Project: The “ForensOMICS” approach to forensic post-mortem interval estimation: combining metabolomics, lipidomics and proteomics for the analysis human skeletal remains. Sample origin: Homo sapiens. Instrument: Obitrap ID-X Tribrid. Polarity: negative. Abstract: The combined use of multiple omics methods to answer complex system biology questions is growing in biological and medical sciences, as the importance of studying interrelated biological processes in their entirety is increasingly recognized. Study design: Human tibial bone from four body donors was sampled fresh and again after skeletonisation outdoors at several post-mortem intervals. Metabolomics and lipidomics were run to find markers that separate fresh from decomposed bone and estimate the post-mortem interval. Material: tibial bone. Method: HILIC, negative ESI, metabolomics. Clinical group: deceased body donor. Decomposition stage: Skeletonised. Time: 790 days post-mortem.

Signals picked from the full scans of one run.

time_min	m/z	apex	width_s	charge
0.63	774.375	2.5e4	23	-
0.83	678.812	2.5e4	58	-
0.94	447.254	2.4e4	12	-
1.09	732.327	2.3e4	9	-
1.28	708.825	2.4e4	9	-
1.40	531.370	2.9e4	9	-
1.41	460.308	2.3e4	10	-
1.43	417.284	5.7e4	8	-
1.43	512.176	4.1e4	6	-
1.43	369.083	4.0e4	11	-
1.43	354.029	2.6e4	10	-
1.43	528.164	2.3e4	13	-
1.44	625.448	4.2e4	8	1
1.44	641.374	3.9e4	8	-
1.44	397.087	3.6e4	10	-
1.45	772.483	2.8e4	7	1
1.45	366.086	2.8e4	10	-
1.46	600.373	5.1e4	8	1
1.46	469.127	4.2e4	8	1
1.47	569.334	1.0e5	7	1
1.47	511.174	9.7e4	7	-
1.47	730.436	5.0e4	9	1
1.47	422.111	4.7e4	6	-
1.47	805.620	4.6e4	5	1
1.47	763.573	4.4e4	6	1
1.47	375.256	3.5e4	7	-
1.47	644.380	2.6e4	5	-
1.47	642.376	2.4e4	10	-
1.48	451.308	5.2e4	13	1
1.48	421.278	4.9e4	7	-
1.48	572.341	3.6e4	7	-
1.48	494.358	3.1e4	12	-
1.48	494.150	2.8e4	11	1
1.48	359.261	2.8e4	8	-
1.48	686.427	2.3e4	4	-
1.49	405.302	1.0e5	8	1
1.49	406.268	6.4e4	8	-
1.49	536.197	3.7e4	9	-
1.49	379.352	2.9e4	3	-
1.49	683.420	2.8e4	8	-
1.49	463.325	2.7e4	8	1
1.49	375.207	2.6e4	3	-
1.49	498.305	2.6e4	5	-
1.49	391.250	2.6e4	5	-
1.49	586.358	2.4e4	9	-
1.49	840.562	2.3e4	5	-
1.51	561.301	6.0e4	15	-
1.51	1167.541	3.3e4	2	-
1.52	675.387	5.6e4	14	-
1.53	411.268	9.3e4	8	-
1.53	438.287	7.7e4	10	-
1.53	1136.059	3.2e4	4	-
1.53	586.324	2.8e4	2	-
1.53	1046.980	2.6e4	3	-
1.54	579.161	6.8e4	7	1
1.54	668.361	6.0e4	5	1
1.54	1040.481	3.9e4	4	-
1.54	944.962	3.6e4	4	-
1.54	823.395	3.6e4	2	-
1.54	1126.520	3.4e4	5	-
1.54	548.234	2.4e4	4	-
1.55	518.300	1.2e5	6	-
1.55	487.305	1.2e5	6	-
1.55	370.074	9.2e4	6	-
1.55	1011.489	4.5e4	5	-
1.55	1089.507	3.4e4	4	-
1.55	432.991	3.3e4	6	-
1.56	925.442	1.3e5	8	-
1.56	1025.479	7.0e4	6	2
1.56	1166.551	7.0e4	4	-
1.56	1172.537	4.9e4	6	-
1.56	902.935	4.6e4	5	-
1.56	1152.533	4.4e4	5	-
1.56	1081.512	4.3e4	4	-
1.56	829.389	4.2e4	4	-
1.56	1117.521	4.0e4	4	-
1.56	1156.539	3.4e4	5	-
1.56	1093.489	3.0e4	4	-
1.56	1074.488	3.0e4	4	-
1.56	630.287	3.0e4	3	-
1.56	1146.037	2.6e4	4	-
1.57	393.017	5.4e4	5	-
1.57	885.408	5.1e4	5	-
1.57	553.297	3.9e4	5	-
1.57	448.258	3.8e4	5	-
1.57	1104.014	3.7e4	5	-
1.57	1076.495	3.5e4	6	-
1.58	439.282	9.5e4	5	-
1.58	375.087	8.7e4	6	-
1.58	941.436	8.2e4	3	-
1.58	1137.536	7.5e4	3	-
1.58	648.368	7.5e4	7	-
1.58	473.290	7.3e4	6	-
1.58	355.110	6.7e4	4	-
1.58	759.521	6.5e4	6	-
1.58	951.462	6.3e4	3	-
1.58	595.250	6.2e4	4	-
1.58	989.466	5.8e4	2	-
1.58	534.282	5.5e4	7	-
1.58	513.080	4.9e4	4	-
